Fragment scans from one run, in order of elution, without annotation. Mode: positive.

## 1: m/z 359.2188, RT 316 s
strong (>30%): 279.193 280.194 359.218
medium (5-30%): 110.109 117.072 133.099 151.117 173.094 207.114 223.159 275.206 295.145 313.151 357.204

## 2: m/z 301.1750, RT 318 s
strong (>30%): 301.174
medium (5-30%): 101.025 109.100 117.074 129.073 147.114 197.977 214.133 219.133 249.161 255.175 255.213 258.249 269.150

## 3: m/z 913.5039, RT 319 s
strong (>30%): 913.503
medium (5-30%): 301.174
weak (<5%): 235.069 236.101 357.166 375.048 557.366 573.339 579.357 580.399 613.374 657.379 787.386 816.453

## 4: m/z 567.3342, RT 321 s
strong (>30%): 279.103 279.192 311.132 535.308 567.333
medium (5-30%): 195.009 278.099 280.111 280.195 297.116 309.202 329.143 342.148 565.338

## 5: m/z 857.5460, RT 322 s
strong (>30%): 301.175 857.544
medium (5-30%): 302.178 579.370
weak (<5%): 295.159 303.184 306.156 475.362 552.349 580.358 599.321 603.345 607.343 620.397

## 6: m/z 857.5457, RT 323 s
strong (>30%): 301.174 857.542
medium (5-30%): 228.106 295.155 302.179 515.317 526.327 551.362 558.393 579.359 580.357 607.331 829.458 853.499

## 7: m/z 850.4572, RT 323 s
strong (>30%): 301.173 573.345 850.453
medium (5-30%): 295.158 313.172 551.358 557.381 564.341 574.350 591.393 624.364 736.427 790.426 848.474

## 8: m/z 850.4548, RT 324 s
strong (>30%): 850.454
medium (5-30%): 295.155 301.174 346.235 552.363 573.349 597.306 624.364 625.377 677.405 736.420 737.414 755.411 790.435

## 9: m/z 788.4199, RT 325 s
strong (>30%): 788.416
medium (5-30%): 124.033 186.059 240.096 249.144 301.180 380.289 393.228 394.218 397.211 417.226 650.233 685.395 709.540

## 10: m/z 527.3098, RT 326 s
strong (>30%): 414.224 527.311
medium (5-30%): 164.105 186.088 223.131 366.184 396.211 415.233 525.289
weak (<5%): 165.110 208.181 384.729 394.176 402.701

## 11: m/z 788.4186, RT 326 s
strong (>30%): 788.416
medium (5-30%): 157.857 217.125 261.129 277.156 335.156 362.160 391.659 415.283 417.224 434.282 510.223 618.312 732.401

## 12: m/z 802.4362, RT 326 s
strong (>30%): 549.291 802.433
medium (5-30%): 137.101 416.261 475.254 526.327 539.254 544.274 550.294 589.372 626.674 630.861 699.404 700.419

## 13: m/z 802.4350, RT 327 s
strong (>30%): 802.432
medium (5-30%): 164.106 285.225 332.220 390.197 415.255 431.281 529.342 549.290 569.309 694.338 699.421 700.416 745.390

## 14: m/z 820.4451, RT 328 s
strong (>30%): 820.444
medium (5-30%): 162.018 473.294 487.238 549.288 565.255 582.391 698.855 723.393 724.385 760.428 817.449 818.406 818.521

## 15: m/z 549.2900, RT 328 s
strong (>30%): 549.289
medium (5-30%): 136.068 176.064 339.168 341.205 351.118 367.153 413.217 434.166 460.181 529.001 530.247 533.763 546.390

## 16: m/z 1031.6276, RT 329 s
strong (>30%): 414.224 527.307
medium (5-30%): 223.129 396.213 415.227 528.310 529.316 549.286
weak (<5%): 186.091 374.228 397.210 416.233 526.336 550.287

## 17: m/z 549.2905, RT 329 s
strong (>30%): 176.064 549.290
medium (5-30%): 201.122 221.120 238.081 245.093 258.146 367.163 374.231 458.218 460.223 471.983 546.276 547.257

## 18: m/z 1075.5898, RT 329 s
strong (>30%): 549.291 550.292 1075.592
medium (5-30%): 299.152 436.150 549.366 551.290 571.251 706.293 794.208 893.462 894.474
weak (<5%): 176.054 443.232

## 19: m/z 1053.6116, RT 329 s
strong (>30%): 549.289 550.293
medium (5-30%): 551.292 1053.605
weak (<5%): 132.989 414.221 527.310 538.288 545.269 550.379 551.379 565.266 971.435 1015.507

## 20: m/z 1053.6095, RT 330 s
strong (>30%): 549.289 550.294
medium (5-30%): 551.297 1053.608
weak (<5%): 346.236 396.215 414.216 431.195 478.247 527.304 540.340 561.306 775.807 1033.610

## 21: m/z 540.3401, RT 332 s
strong (>30%): 540.339
medium (5-30%): 164.104 172.074 186.084 228.148 390.238 396.211 397.236 412.222 430.198 498.485 498.983 508.288 532.127

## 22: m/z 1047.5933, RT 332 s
strong (>30%): 543.273 549.291
medium (5-30%): 414.228 416.236 527.306 540.339 541.341 544.285 550.291 561.287 562.282 752.377 865.452 1047.578

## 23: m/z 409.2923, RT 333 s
strong (>30%): 409.291
medium (5-30%): 147.119 161.064 201.131 206.125 220.044 272.204 293.189 352.301 365.303 395.841 406.697 407.185 407.238

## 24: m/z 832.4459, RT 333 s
strong (>30%): 832.444
medium (5-30%): 164.109 241.140 413.205 496.306 519.332 550.293 675.374 725.447 735.389 736.392 772.418 773.427 829.495

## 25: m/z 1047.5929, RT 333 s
strong (>30%): 540.339 541.344 543.270 549.292
medium (5-30%): 396.222 414.217 431.197 527.307 544.283 550.291 561.283 562.279 752.389 1047.587

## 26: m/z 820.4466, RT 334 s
strong (>30%): 820.446
medium (5-30%): 663.369 723.388 760.420 761.427
weak (<5%): 332.223 414.224 527.307 664.376 724.395 725.394 762.436 763.441 816.431

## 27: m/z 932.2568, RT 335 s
strong (>30%): 352.164 438.108 527.309 549.286 550.291 836.266 896.290 932.256
medium (5-30%): 414.223 421.141 440.111 540.331 567.094 898.277

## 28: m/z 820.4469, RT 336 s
strong (>30%): 820.445
medium (5-30%): 527.307 663.374 664.374 723.391 724.401 760.423 761.425
weak (<5%): 164.106 347.175 414.225 523.329 549.289 762.436

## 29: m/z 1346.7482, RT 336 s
strong (>30%): 549.290 550.293 820.445 821.450
medium (5-30%): 209.118 551.331 663.361 723.402 779.831 822.460 823.500 844.413 887.522 1346.758

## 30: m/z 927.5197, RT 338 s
strong (>30%): 927.518
medium (5-30%): 414.225 527.310 549.290 923.015
weak (<5%): 374.230 415.227 421.233 438.113 481.155 528.314 550.293 896.285 924.009

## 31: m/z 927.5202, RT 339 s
strong (>30%): 927.520
medium (5-30%): 527.307
weak (<5%): 396.209 414.224 415.227 421.142 421.228 438.111 528.311 549.289 830.416 830.464 831.475 923.019

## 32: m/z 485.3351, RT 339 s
strong (>30%): 372.248 485.335
medium (5-30%): 373.250 374.253 482.322
weak (<5%): 244.041 272.145 337.181 365.143 399.250 419.185 427.169 469.130 482.352

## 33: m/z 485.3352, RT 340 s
strong (>30%): 372.250 485.333
medium (5-30%): 165.128 215.112 373.250
weak (<5%): 107.085 164.103 372.305 377.179 403.201 410.160 449.253 468.686 482.266

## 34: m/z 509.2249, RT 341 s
strong (>30%): 509.224
medium (5-30%): 164.107 165.109 166.034 184.046 196.174 314.067 346.233 347.239 362.224 374.230 375.232 376.238 472.245

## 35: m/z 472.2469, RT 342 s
strong (>30%): 472.244
medium (5-30%): 125.096 151.014 180.102 196.167 200.111 232.109 333.169 334.176 344.232 409.221 451.051 462.204 463.209

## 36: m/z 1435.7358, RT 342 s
strong (>30%): 927.519 928.524
medium (5-30%): 469.190 531.206 587.286 695.424 918.634 929.518 930.525 932.512 979.436 1041.569
weak (<5%): 436.225 643.324

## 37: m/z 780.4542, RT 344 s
strong (>30%): 134.096 780.453
medium (5-30%): 135.098 180.103 198.110 220.172 248.124 262.141 331.199 359.191 407.237 409.293 427.243 472.292

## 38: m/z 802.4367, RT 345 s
strong (>30%): 802.436
weak (<5%): 288.156 376.185 377.186 394.192 397.217 664.326 680.320 681.329 699.402 706.375 727.402 745.417 746.422

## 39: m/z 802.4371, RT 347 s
strong (>30%): 802.437
weak (<5%): 288.156 376.185 377.186 390.204 392.189 463.214 664.331 680.327 699.406 745.416 746.423 781.463 782.448

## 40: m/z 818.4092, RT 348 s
strong (>30%): 818.405
medium (5-30%): 151.977 213.161 370.165 411.213 431.255 440.147 443.253 478.257 504.281 513.363 615.341 803.180 814.473

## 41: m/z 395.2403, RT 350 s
strong (>30%): 235.130 317.206 395.239
medium (5-30%): 177.129 249.145 295.190 296.210 307.155 318.216 361.236 362.234 363.257 393.133 393.208

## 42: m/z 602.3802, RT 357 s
strong (>30%): 542.358
medium (5-30%): 164.106 429.273 543.364 544.364 602.375
weak (<5%): 165.112 244.097 275.139 310.211 430.278 433.700 434.697 542.432

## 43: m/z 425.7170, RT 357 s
strong (>30%): 425.718
medium (5-30%): 121.065 164.110 180.099 197.163 205.090 334.174 347.181 361.229 363.164 377.187 380.236 395.704 407.215

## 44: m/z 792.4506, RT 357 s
strong (>30%): 792.450
medium (5-30%): 390.200 694.342
weak (<5%): 264.153 346.212 377.186 393.244 404.156 623.362 689.428 690.424 695.392 736.446 788.951

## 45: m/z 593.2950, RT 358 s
strong (>30%): 425.717 593.294
medium (5-30%): 121.063 135.046 166.085 248.094 249.100 256.297 301.117 310.212 372.259 426.218 426.721 557.318

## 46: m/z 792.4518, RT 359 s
strong (>30%): 792.449
weak (<5%): 180.097 264.156 390.198 408.207 569.286 679.347 680.342 689.425 690.426 694.340 717.439 736.435 780.447

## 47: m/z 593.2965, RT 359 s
strong (>30%): 248.092 425.717 593.297
medium (5-30%): 135.043 138.093 166.085 184.100 215.080 220.207 426.214 426.725 435.719 480.248 557.324

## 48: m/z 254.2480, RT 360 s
strong (>30%): 254.249
weak (<5%): 103.036 119.087 137.092 142.157 146.131 156.137 157.148 167.142 184.173 189.161 202.101 207.174 212.215

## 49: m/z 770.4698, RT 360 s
strong (>30%): 134.097 262.141 331.202 770.468
medium (5-30%): 180.103 196.168 198.114 199.116 263.139 332.212 359.198 444.286 472.276 473.282

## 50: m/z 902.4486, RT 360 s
strong (>30%): 834.462 835.463
medium (5-30%): 346.216 429.276 542.354 602.386 677.381 678.402 693.344 737.417 760.396 774.433 836.469 837.477

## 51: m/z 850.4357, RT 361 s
strong (>30%): 850.432
medium (5-30%): 177.089 334.165 397.109 419.728 516.328 561.138 753.387 754.379 790.403 791.411 807.989 846.868 847.546

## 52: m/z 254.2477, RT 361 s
strong (>30%): 254.248
weak (<5%): 107.095 114.087 149.128 165.128 167.114 167.140 184.174 189.164 207.172 210.207 213.135 238.228 239.148

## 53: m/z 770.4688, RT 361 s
strong (>30%): 134.096 196.168 770.468
medium (5-30%): 135.100 180.105 262.146 268.164 311.201 331.203 359.196 360.197 444.286 445.296 766.535

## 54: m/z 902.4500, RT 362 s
strong (>30%): 834.458 835.463
medium (5-30%): 333.176 338.245 486.228 677.386 678.399 679.391 737.397 836.470 838.479 857.440 861.385 898.622

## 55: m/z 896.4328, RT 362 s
strong (>30%): 693.354 694.355 834.468 896.430
medium (5-30%): 156.084 247.206 498.261 554.278 555.295 753.399 754.370 806.398 835.465 850.401

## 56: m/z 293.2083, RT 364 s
strong (>30%): 291.193 293.207
medium (5-30%): 149.025 159.117 160.134 161.133 171.107 206.156 245.243 277.223 291.224
weak (<5%): 147.119 232.033 244.197

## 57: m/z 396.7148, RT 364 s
strong (>30%): 395.194 396.716
medium (5-30%): 103.058 120.080 121.062 128.962 151.007 233.118 243.134 279.150 293.216 301.929 321.192 394.210

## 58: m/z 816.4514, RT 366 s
strong (>30%): 816.449
medium (5-30%): 164.108 288.154 694.336 713.427
weak (<5%): 360.227 390.204 538.250 543.363 603.384 714.407 759.415 814.347 814.445

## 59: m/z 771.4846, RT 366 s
strong (>30%): 771.485
medium (5-30%): 111.044 134.098 330.184 335.203 346.243 350.212 361.233 400.201 524.315 560.374 685.363 732.445 768.533

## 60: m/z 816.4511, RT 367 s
strong (>30%): 816.452
weak (<5%): 134.099 288.158 377.186 390.199 391.201 430.274 542.365 655.365 678.345 679.355 694.336 713.420 714.427

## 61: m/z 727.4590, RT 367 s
strong (>30%): 727.461
medium (5-30%): 172.053 190.082 231.143 301.161 310.146 353.314 387.244 394.200 490.301 521.253 525.022 683.889 706.490

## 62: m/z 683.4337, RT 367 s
strong (>30%): 683.431
medium (5-30%): 134.097 201.151 229.084 243.162 289.127 359.228 401.233 405.262 636.246 663.389 680.361 680.490 681.338

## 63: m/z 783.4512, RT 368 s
strong (>30%): 783.448
medium (5-30%): 164.108 346.242 514.369 723.429 724.441 755.437
weak (<5%): 199.130 322.152 515.366 720.395 725.439 768.639 771.970

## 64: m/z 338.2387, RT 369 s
strong (>30%): 149.092 194.127 235.128 263.159 319.232 338.244
medium (5-30%): 119.087 129.068 140.834 149.132 222.157 292.236 320.220 335.193

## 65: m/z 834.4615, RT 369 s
strong (>30%): 832.421
medium (5-30%): 134.100 362.201 391.143 406.183 417.202 515.800 563.167 639.256 668.796 674.283 718.378 744.097 794.452

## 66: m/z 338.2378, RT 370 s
strong (>30%): 149.095 235.130 338.236
medium (5-30%): 147.116 150.096 194.126 195.137 223.127 224.144 249.145 263.160 319.222 335.183 336.220

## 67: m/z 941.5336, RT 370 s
strong (>30%): 941.535
medium (5-30%): 136.057 212.105 231.097 311.212 337.166 343.227 355.660 360.095 465.275 501.202 603.324 633.399 703.345

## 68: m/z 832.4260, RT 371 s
strong (>30%): 832.424
medium (5-30%): 143.115 199.076 223.128 237.952 387.194 391.202 403.257 416.708 479.245 494.209 627.766 677.381 737.429

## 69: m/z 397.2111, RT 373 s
strong (>30%): 361.233 362.236 397.211
medium (5-30%): 96.094 170.114 220.172 236.144 249.147 250.148 269.107 319.219 337.231 363.242 395.205

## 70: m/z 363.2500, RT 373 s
strong (>30%): 363.249
medium (5-30%): 121.065 133.067 144.092 157.098 195.112 207.137 234.161 274.190 275.165 275.201 315.205 347.258 361.234

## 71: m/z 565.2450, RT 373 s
strong (>30%): 565.243
medium (5-30%): 408.718 417.718 433.202 463.211 477.223 493.232 519.241 521.218 522.232 538.253 550.222 551.224 563.371

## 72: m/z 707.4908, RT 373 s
strong (>30%): 707.489
medium (5-30%): 134.098 152.070 231.082 323.734 361.242 363.237 392.195 393.197 524.174 524.242 596.291 705.342 705.475

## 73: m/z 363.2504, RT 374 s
strong (>30%): 363.251
medium (5-30%): 155.084 158.962 237.164 275.156 286.310 299.202 315.200 317.210 345.226 361.234
weak (<5%): 185.123 343.219 345.735

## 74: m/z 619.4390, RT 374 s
strong (>30%): 619.438
medium (5-30%): 177.117 291.232 337.235 417.213 617.422
weak (<5%): 129.075 134.098 237.007 237.072 257.179 347.847 354.198 617.513

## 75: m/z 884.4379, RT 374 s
strong (>30%): 816.449 817.451
medium (5-30%): 133.987 253.217 360.193 425.193 585.276 589.286 713.405 731.425 818.457 819.454 838.434 839.428

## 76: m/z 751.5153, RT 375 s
strong (>30%): 751.516
medium (5-30%): 240.152 269.032 398.292 416.716 419.222 439.232 537.236 561.374 591.794 730.307 747.935 749.204 749.500

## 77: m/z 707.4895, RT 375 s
strong (>30%): 707.491
medium (5-30%): 134.098 167.106 171.991 193.140 301.674 347.224 425.218 499.590 507.854 691.855 704.629 705.372 705.476

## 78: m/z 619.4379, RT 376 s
strong (>30%): 619.437
medium (5-30%): 374.240 417.207 417.710 617.424
weak (<5%): 164.112 247.201 303.079 303.145 316.144 356.659 360.152 366.704 418.705

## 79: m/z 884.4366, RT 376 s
strong (>30%): 816.450 817.455
medium (5-30%): 818.452 838.428 839.434
weak (<5%): 134.102 247.214 259.108 332.195 416.704 449.240 598.246 795.483 882.434

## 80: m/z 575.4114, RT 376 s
strong (>30%): 416.713 575.412
medium (5-30%): 220.174 292.231 300.127 321.151 322.156 362.175 365.696 417.212 417.715 447.250 465.216 573.397

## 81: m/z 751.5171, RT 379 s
strong (>30%): 751.517
medium (5-30%): 261.129 297.111 346.253 411.027 417.215 523.352 591.455 598.713 749.498
weak (<5%): 293.219 298.178 517.275 579.805

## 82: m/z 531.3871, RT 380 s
strong (>30%): 531.386
medium (5-30%): 403.233 529.369
weak (<5%): 105.074 133.082 211.065 237.114 237.194 298.182 321.124 416.724 455.755 512.033 529.244

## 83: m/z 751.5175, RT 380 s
strong (>30%): 751.517
medium (5-30%): 158.954 165.095 309.144 359.230 429.266 439.356 456.329 542.730 557.326 672.868 683.436 748.559 749.491

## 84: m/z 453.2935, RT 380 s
strong (>30%): 453.293
medium (5-30%): 121.068 137.073 260.171 334.110 377.217 393.153 409.143 411.253 416.711 417.206 442.301 450.820 451.324

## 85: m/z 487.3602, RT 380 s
strong (>30%): 485.344 487.360
medium (5-30%): 453.300 485.290
weak (<5%): 112.076 167.108 178.958 181.127 201.126 210.127 282.278 307.868 334.241 484.307

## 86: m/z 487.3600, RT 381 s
strong (>30%): 487.360
medium (5-30%): 485.343
weak (<5%): 127.149 133.084 147.080 177.137 236.150 359.200 360.900 439.281 453.797 455.309 485.288 485.786

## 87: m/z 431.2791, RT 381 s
strong (>30%): 431.281
medium (5-30%): 210.115 223.069 230.103 259.171 301.736 303.162 340.215 359.261 406.255 410.696 429.255 429.317 429.357

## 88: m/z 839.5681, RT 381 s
strong (>30%): 839.570
medium (5-30%): 128.113 137.134 156.101 213.159 243.173 270.203 332.151 375.711 397.300 444.198 445.205 647.357 836.460

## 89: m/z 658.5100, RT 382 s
strong (>30%): 641.475 655.391 658.508
medium (5-30%): 184.074 217.072 236.138 242.124 244.094 272.198 309.197 377.202 416.720 554.252 656.283

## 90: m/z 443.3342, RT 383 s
strong (>30%): 443.335
medium (5-30%): 441.317
weak (<5%): 236.104 277.105 289.178 291.222 301.134 315.177 352.241 354.216 361.230 380.681 410.277 441.254

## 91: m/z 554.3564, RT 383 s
strong (>30%): 554.355
medium (5-30%): 177.111 551.350 552.358
weak (<5%): 133.083 217.105 223.130 278.147 279.207 344.193 371.227 399.739 519.332 552.272

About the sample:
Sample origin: Cyanobacteria
Instrument: maXis
Preparation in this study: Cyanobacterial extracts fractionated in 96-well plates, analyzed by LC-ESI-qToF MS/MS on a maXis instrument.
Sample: method: LC-ESI-qToF MS/MS, maXis
Study: Cyanobacteria
